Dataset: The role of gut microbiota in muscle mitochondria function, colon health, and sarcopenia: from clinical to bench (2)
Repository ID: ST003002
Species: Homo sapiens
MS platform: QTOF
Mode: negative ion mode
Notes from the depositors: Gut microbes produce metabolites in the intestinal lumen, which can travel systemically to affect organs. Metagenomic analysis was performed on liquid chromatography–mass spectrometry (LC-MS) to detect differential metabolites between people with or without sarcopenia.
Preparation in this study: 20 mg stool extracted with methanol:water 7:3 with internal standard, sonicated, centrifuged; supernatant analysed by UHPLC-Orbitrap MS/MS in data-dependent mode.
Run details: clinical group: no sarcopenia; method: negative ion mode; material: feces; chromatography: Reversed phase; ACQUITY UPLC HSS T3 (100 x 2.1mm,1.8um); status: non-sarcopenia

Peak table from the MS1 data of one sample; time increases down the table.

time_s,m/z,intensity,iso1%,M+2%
154,955.967,2.5e2,-,-
155,221.068,1.6e3,-,-
155,263.139,5.5e2,-,-
156,324.023,1.8e3,-,-
156,481.156,5.8e2,-,-
156,387.018,4.3e2,-,-
157,189.076,1.5e3,-,-
157,615.261,8.9e2,-,-
157,391.161,7.5e2,-,-
157,232.975,3.3e2,-,-
157,579.240,1.9e3,32,-
157,203.886,4.1e2,-,-
157,195.933,2.9e2,-,-
158,243.171,1.2e3,-,-
158,226.119,5.1e2,-,-
158,518.246,1.3e3,-,-
158,233.102,3.2e2,-,-
158,983.990,2.4e2,-,-
159,170.082,5.4e2,-,-
159,243.896,5.0e2,-,-
159,187.060,3.2e2,-,-
159,184.062,2.9e2,-,-
159,478.193,1.8e3,31,-
159,243.894,4.1e2,-,-
159,124.892,3.2e2,-,-
160,393.893,4.1e2,-,-
160,379.136,2.5e2,-,-
160,388.183,1.6e3,-,-
160,423.155,1.1e3,-,-
160,109.030,4.2e2,-,-
161,504.248,9.1e2,-,-
161,267.092,5.7e2,-,-
161,1036.992,2.7e2,-,-
162,409.171,1.3e3,-,-
162,343.199,3.2e2,-,-
162,325.007,1.6e3,-,-
162,455.213,6.2e2,-,-
163,203.093,7.6e2,-,-
163,293.150,6.6e2,-,-
163,398.193,3.0e2,-,-
163,239.103,6.1e2,-,-
164,177.845,6.6e2,-,-
164,223.843,6.0e2,-,-
164,316.093,3.7e2,-,-
164,217.850,3.4e2,-,-
164,185.082,2.9e2,-,-
164,180.831,2.8e2,-,-
164,311.113,7.1e2,-,-
165,298.003,9.5e2,-,-
165,148.077,7.3e2,-,-
165,263.032,1.8e3,-,-
165,357.115,1.6e3,-,-
165,260.057,1.0e3,-,-
165,178.834,1.0e3,-,-
165,236.013,9.0e2,-,-
165,81.954,6.7e2,-,-
165,336.043,6.4e2,-,-
165,95.976,5.2e2,-,-
165,339.017,4.0e2,-,-
165,243.892,4.0e2,-,-
165,255.936,3.2e2,-,-
166,379.139,7.4e2,-,-
166,80.965,3.7e2,-,-
166,259.129,1.1e3,-,-
166,201.889,5.4e2,-,-
166,214.880,3.5e2,-,-
167,266.103,8.4e2,-,-
167,556.144,3.7e2,-,-
167,243.172,1.8e3,-,-
168,264.087,6.4e2,-,-
168,241.108,4.9e2,-,-
168,322.140,4.5e2,-,-
169,377.120,4.3e2,-,-
169,316.094,4.0e2,-,-
169,97.961,3.2e2,-,-
169,299.161,3.1e2,-,-
169,468.209,1.0e3,-,-
169,433.113,7.9e2,-,-
169,276.054,6.8e2,-,-
169,343.198,4.7e2,-,-
169,217.853,2.8e2,-,-
170,145.051,5.0e2,-,-
170,316.187,4.3e2,-,-
171,356.146,1.6e3,19,-
171,329.127,7.9e2,-,-
171,397.172,5.8e2,-,-
171,197.903,3.2e2,-,-
171,101.061,2.9e2,-,-
171,1036.993,2.4e2,-,-
171,293.150,9.8e2,-,-
171,223.062,5.6e2,-,-
171,271.047,3.4e2,-,-
171,514.891,2.5e2,-,-
172,337.129,1.1e3,-,-
172,138.056,1.1e3,-,-
172,300.193,6.2e2,-,-
172,113.062,3.4e2,-,-
173,358.197,6.3e2,-,-
173,245.093,6.1e2,-,-
173,726.375,5.6e2,-,-
173,259.119,1.3e3,-,-
173,286.176,4.0e2,-,-
174,279.233,2.9e2,-,-
174,256.822,2.5e2,-,-
174,197.903,3.9e2,-,-
175,198.907,3.6e2,-,-
175,220.846,3.4e2,-,-
175,313.049,8.3e2,-,-
175,195.933,3.5e2,-,-
175,311.113,2.8e2,-,-
176,359.077,4.8e2,-,-
176,201.113,3.3e2,-,-
176,928.434,3.6e2,-,-
177,267.066,9.4e2,-,-
177,669.355,8.3e2,-,-
177,216.033,7.9e2,-,-
177,396.176,6.9e2,-,-
177,215.084,6.1e2,-,-
177,160.810,3.5e2,-,-
177,165.020,7.2e2,-,-
177,261.125,6.3e2,-,-
177,508.216,4.7e2,-,-
177,160.040,1.8e3,-,-
177,121.029,9.1e2,-,-
177,535.236,5.4e2,-,-
177,472.240,5.1e2,-,-
177,241.107,3.9e2,-,-
177,188.035,3.6e2,-,-
177,983.991,3.1e2,-,-
178,251.031,8.1e2,-,-
178,368.884,6.9e2,-,-
178,366.887,6.9e2,-,-
178,479.114,4.5e2,-,-
178,201.025,3.2e2,-,-
179,201.077,1.2e3,-,-
179,119.018,5.3e2,-,-
179,171.066,6.3e2,-,-
179,190.038,4.4e2,-,-
180,321.134,5.8e2,-,-
180,172.098,5.7e2,-,-
180,158.847,4.4e2,-,-
180,217.850,3.4e2,-,-
180,154.062,6.3e2,-,-
180,187.098,4.4e2,-,-
180,324.156,3.6e2,-,-
180,166.866,3.0e2,-,-
181,245.139,4.7e2,-,-
181,124.891,2.4e2,-,-
182,249.079,8.1e2,-,-
182,241.041,5.9e2,-,-
182,82.071,4.6e2,-,-
182,217.852,2.5e2,-,-
182,203.092,1.0e3,-,-
182,347.918,1.0e3,-,-
182,268.059,1.0e3,-,-
182,303.031,7.9e2,-,-
182,265.084,5.5e2,-,-
182,393.153,5.5e2,-,-
182,403.934,5.0e2,-,-
182,325.957,4.5e2,-,-
182,370.942,4.0e2,-,-
182,327.955,3.9e2,-,-
182,341.071,3.9e2,-,-
183,182.076,1.4e3,-,-
183,283.118,4.0e2,-,-
183,261.088,3.9e2,-,-
183,215.093,3.7e2,-,-
184,259.118,1.0e3,-,-
184,243.123,6.1e2,-,-
184,115.077,4.2e2,-,-
184,955.968,2.9e2,-,-
185,116.051,5.7e2,-,-
185,309.054,4.0e2,-,-
185,273.124,1.9e3,20,-
185,289.071,1.5e3,-,-
185,97.066,8.6e2,-,-
185,245.034,5.9e2,-,-
185,602.292,5.7e2,-,-
185,169.049,4.2e2,-,-
185,279.233,2.9e2,-,-
186,172.098,1.3e3,-,-
186,129.056,4.7e2,-,-
186,277.155,4.7e2,-,-
187,237.124,5.4e2,-,-
187,158.082,4.1e2,-,-
187,85.066,3.4e2,-,-
187,397.185,1.4e3,-,-
188,203.886,3.9e2,-,-
188,258.818,3.3e2,-,-
189,319.083,5.0e2,-,-
189,162.807,2.9e2,-,-
189,204.070,1.2e3,-,-
190,713.349,4.4e2,-,-
190,241.065,2.8e2,-,-
190,677.226,1.5e3,32,-
190,562.199,4.8e2,-,-
191,261.134,3.7e2,-,-
191,483.189,3.3e2,-,-
191,250.108,2.0e3,-,-
191,227.129,6.2e2,-,-
191,283.081,6.1e2,-,-
191,751.360,3.4e2,-,-
191,269.913,3.1e2,-,-
191,201.025,2.9e2,-,-
192,165.020,5.0e2,-,-
192,345.098,4.7e2,-,-
192,311.117,4.4e2,-,-
192,1036.991,2.8e2,-,-
193,367.095,6.1e2,-,-
193,189.858,4.1e2,-,-
193,287.104,3.8e2,-,-
193,217.851,3.7e2,-,-
193,347.124,3.4e2,-,-
193,331.119,9.6e2,-,-
193,401.240,6.3e2,-,-
193,243.124,3.0e2,-,-
194,422.192,1.2e3,-,-
194,197.118,8.0e2,-,-
194,394.113,7.5e2,-,-
194,281.106,6.5e2,-,-
194,301.166,5.7e2,-,-
195,450.005,1.7e3,-,-
195,571.347,1.5e3,-,-
195,370.147,8.2e2,-,-
195,405.119,7.8e2,-,-
195,343.129,6.1e2,-,-
195,367.173,5.7e2,-,-
195,428.076,5.1e2,-,-
195,506.022,4.2e2,-,-
195,437.054,4.1e2,-,-
195,231.069,1.2e3,-,-
195,399.162,4.8e2,-,-
196,396.129,1.7e3,-,-
196,369.109,9.5e2,-,-
196,710.280,7.9e2,41,-
196,431.100,5.1e2,-,-
196,363.118,3.9e2,-,-
196,291.988,3.2e2,-,-
196,158.082,6.1e2,-,-
196,751.360,4.3e2,-,-
197,203.092,1.3e3,-,-
197,319.082,5.7e2,-,-
197,382.078,4.5e2,-,-
197,255.124,3.5e2,-,-
197,143.071,1.2e3,-,-
197,689.301,4.8e2,-,-
197,568.286,4.2e2,-,-
197,330.202,4.1e2,-,-
198,194.928,9.2e2,-,-
198,215.092,5.1e2,-,-
198,451.218,4.0e2,-,-
198,339.202,4.6e2,-,-
198,189.858,4.1e2,-,-
199,217.107,8.0e2,-,-
199,347.124,5.5e2,-,-
199,203.887,3.5e2,-,-
199,117.020,4.3e2,-,-
199,880.402,3.8e2,-,-
199,197.903,3.4e2,-,-
200,223.842,6.5e2,-,-
200,283.084,3.4e2,-,-
200,222.077,5.8e2,-,-
200,207.066,4.7e2,-,-
200,285.218,3.9e2,-,-
201,227.129,1.4e3,-,-
201,307.085,8.8e2,-,-
201,566.245,5.1e2,-,-
201,119.037,4.0e2,-,-
201,159.066,8.4e2,-,-
201,483.190,7.2e2,-,-
201,391.136,6.0e2,-,-
202,467.109,1.1e3,-,-
202,184.883,3.0e2,-,-
202,187.098,2.9e2,-,-
202,144.045,1.5e3,-,-
202,253.108,1.4e3,-,-
202,277.155,1.1e3,-,-
202,475.103,4.2e2,-,-
202,277.130,2.9e2,-,-
202,983.991,2.9e2,-,-
203,146.062,1.1e3,-,-
203,748.303,4.1e2,-,-
203,221.046,6.0e2,-,-
203,141.017,5.0e2,-,-
203,220.846,4.4e2,-,-
203,158.847,4.2e2,-,-
203,438.099,4.2e2,-,-
204,532.297,1.5e3,31,-
204,335.125,9.2e2,-,-
204,201.113,8.5e2,-,-
204,172.098,7.4e2,-,-
204,115.040,2.9e2,-,-
204,747.304,1.2e3,-,-
204,239.094,7.8e2,-,-
204,459.991,5.9e2,-,-
204,184.097,4.9e2,-,-
204,173.082,4.3e2,-,-
204,461.989,3.8e2,-,-
205,372.213,5.2e2,-,-
205,239.059,1.1e3,-,-
206,259.118,6.9e2,-,-
206,313.176,5.6e2,-,-
206,189.857,2.7e2,-,-
206,232.975,2.6e2,-,-
206,225.929,6.8e2,-,-
206,192.958,5.3e2,-,-
206,131.071,5.0e2,-,-
206,609.286,4.5e2,-,-
206,145.862,3.2e2,-,-
206,367.095,3.1e2,-,-
207,502.287,1.0e3,-,-
207,394.113,7.6e2,-,-
207,268.953,3.0e2,-,-
207,279.233,2.9e2,-,-
207,198.907,2.4e2,-,-
207,230.139,1.2e3,-,-
207,297.145,1.1e3,-,-
207,182.082,5.1e2,-,-
207,195.933,4.1e2,-,-
207,171.103,4.0e2,-,-
207,271.948,3.0e2,-,-
207,291.989,3.0e2,-,-
208,261.134,1.7e3,-,-
208,209.085,4.6e2,-,-
208,363.118,6.2e2,-,-
209,247.118,1.9e3,-,-
209,209.949,5.6e2,-,-
209,240.125,3.9e2,-,-
209,185.082,3.1e2,-,-
209,333.134,7.4e2,-,-
209,396.129,6.5e2,-,-
209,337.038,4.3e2,-,-
209,256.822,3.2e2,-,-
209,121.029,2.4e2,-,-
210,315.108,6.8e2,-,-
210,206.082,5.1e2,-,-
210,642.210,4.6e2,-,-
210,301.108,4.3e2,-,-
210,285.171,4.3e2,-,-
210,172.098,1.2e3,-,-
210,315.086,3.4e2,-,-
210,955.968,3.1e2,-,-
211,704.345,1.4e3,38,-
211,367.156,3.0e2,-,-
211,164.836,1.7e3,-,-
211,367.988,8.1e2,-,-
211,403.964,5.9e2,-,-
211,265.106,5.5e2,-,-
211,369.985,4.9e2,-,-
211,306.119,4.2e2,-,-
212,128.051,1.5e3,-,-
212,116.051,1.4e3,-,-
212,172.040,1.2e3,-,-
212,118.066,1.0e3,-,-
212,566.244,9.1e2,-,-
212,275.028,8.4e2,-,-
212,248.009,8.3e2,-,-
212,310.000,7.8e2,-,-
212,615.177,7.7e2,-,-
212,403.089,6.1e2,-,-
212,314.915,6.1e2,-,-
212,225.113,5.9e2,-,-
212,405.961,5.7e2,-,-
212,233.060,5.5e2,-,-
212,166.023,5.5e2,-,-
212,288.019,5.0e2,-,-
212,290.994,4.7e2,-,-
212,272.054,4.0e2,-,-
212,586.958,3.8e2,-,-
212,171.066,3.6e2,-,-
212,522.255,3.4e2,-,-
212,410.904,2.6e2,-,-
212,424.121,1.7e3,21,-
212,522.088,1.7e3,21,-
212,543.232,4.2e2,-,-
212,316.912,3.5e2,-,-
213,239.093,1.5e3,-,-
213,768.302,5.5e2,-,-
213,209.046,1.7e3,-,-
213,285.100,4.9e2,-,-
213,486.161,3.2e2,-,-
214,215.092,9.4e2,-,-
214,229.108,3.9e2,-,-
214,321.145,1.2e3,-,-
215,119.037,5.0e2,-,-
215,285.171,1.9e3,-,-
215,119.053,1.5e3,-,-
215,514.892,2.9e2,-,-
216,316.118,1.0e3,-,-
216,233.065,6.1e2,-,-
216,601.304,5.4e2,-,-
216,170.884,4.0e2,-,-
217,285.928,1.0e3,-,-
217,287.925,7.2e2,-,-
217,514.323,5.8e2,-,-
217,363.941,2.9e2,-,-
217,818.340,8.2e2,33,-
217,392.099,6.3e2,-,-
217,329.103,5.0e2,-,-
217,321.905,3.8e2,-,-
